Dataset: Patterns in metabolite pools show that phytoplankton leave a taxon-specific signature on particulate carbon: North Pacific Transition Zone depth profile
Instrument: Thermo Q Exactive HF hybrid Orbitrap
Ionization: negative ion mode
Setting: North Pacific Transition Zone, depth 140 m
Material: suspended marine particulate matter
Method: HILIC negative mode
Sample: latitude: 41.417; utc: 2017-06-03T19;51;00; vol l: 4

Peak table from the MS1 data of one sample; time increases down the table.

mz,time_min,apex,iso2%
82.953,10.92,8.8e4,-
640.334,10.92,8.1e4,-
446.654,10.92,7.9e4,-
837.507,10.92,7.7e4,-
731.334,10.92,7.7e4,-
803.337,10.92,7.3e4,-
131.274,10.92,6.3e4,-
661.996,10.92,6.3e4,-
128.516,10.92,6.3e4,-
130.504,10.92,6.2e4,-
514.662,10.92,6.2e4,-
129.268,10.92,5.8e4,-
764.008,10.92,5.7e4,-
511.999,10.92,5.7e4,-
483.321,10.92,5.6e4,-
747.672,10.92,5.6e4,-
410.653,10.92,5.4e4,-
585.998,10.92,4.8e4,-
749.669,10.92,4.5e4,-
623.331,10.92,4.4e4,-
465.652,10.92,4.4e4,-
150.860,10.92,4.0e4,-
170.833,10.92,3.8e4,-
129.940,10.92,3.8e4,-
132.492,10.92,3.3e4,-
743.644,10.92,3.3e4,-
549.333,10.92,2.3e4,-
498.992,10.94,4.4e5,34
409.987,10.94,4.2e5,-
91.966,10.94,3.9e5,-
331.480,10.94,3.7e5,-
498.326,10.94,3.6e5,-
515.993,10.94,3.2e5,-
461.992,10.94,2.9e5,-
127.942,10.94,2.9e5,-
517.990,10.94,2.9e5,-
497.660,10.94,2.6e5,-
382.487,10.94,2.4e5,-
428.320,10.94,1.8e5,-
836.676,10.94,1.8e5,-
516.659,10.94,1.7e5,-
178.949,10.94,1.6e5,-
302.981,10.94,1.6e5,-
692.671,10.94,1.6e5,-
659.333,10.94,1.6e5,-
785.004,10.94,1.3e5,-
445.988,10.94,1.3e5,-
766.005,10.94,1.1e5,-
766.671,10.94,1.1e5,-
552.660,10.94,1.1e5,-
802.672,10.94,1.1e5,-
642.331,10.94,1.1e5,-
426.323,10.94,1.1e5,-
496.329,10.94,1.0e5,-
514.995,10.94,1.0e5,-
782.342,10.94,1.0e5,-
676.335,10.94,9.9e4,-
678.332,10.94,9.4e4,-
605.664,10.94,9.3e4,-
765.339,10.94,9.2e4,-
838.505,10.94,8.9e4,-
834.681,10.94,8.3e4,-
180.946,10.94,8.3e4,-
480.658,10.94,8.3e4,-
443.991,10.94,7.3e4,-
589.327,10.94,7.0e4,-
554.657,10.94,7.0e4,-
479.992,10.94,6.8e4,-
459.995,10.94,6.8e4,-
304.978,10.94,6.5e4,-
749.002,10.94,6.5e4,-
462.325,10.94,6.3e4,-
657.336,10.94,6.2e4,-
804.003,10.94,5.8e4,-
464.321,10.94,5.7e4,-
606.330,10.94,5.5e4,-
479.326,10.94,5.5e4,-
787.666,10.94,5.4e4,-
820.339,10.94,5.3e4,-
604.332,10.94,4.5e4,-
656.670,10.94,4.5e4,-
769.334,10.94,3.9e4,-
763.343,10.94,3.8e4,-
440.483,10.94,3.8e4,-
805.333,10.94,3.4e4,-
489.990,10.94,3.3e4,-
227.810,10.94,3.3e4,-
873.341,10.94,3.2e4,-
467.982,10.94,3.1e4,-
490.989,10.94,2.2e4,-
695.334,10.96,4.0e5,-
499.657,10.96,3.8e5,33
694.669,10.96,3.2e5,60
489.492,10.96,2.5e5,-
500.323,10.96,2.4e5,-
437.487,10.96,1.7e5,-
513.996,10.96,1.5e5,-
426.989,10.96,1.5e5,-
784.338,10.96,1.4e5,-
839.339,10.96,1.4e5,-
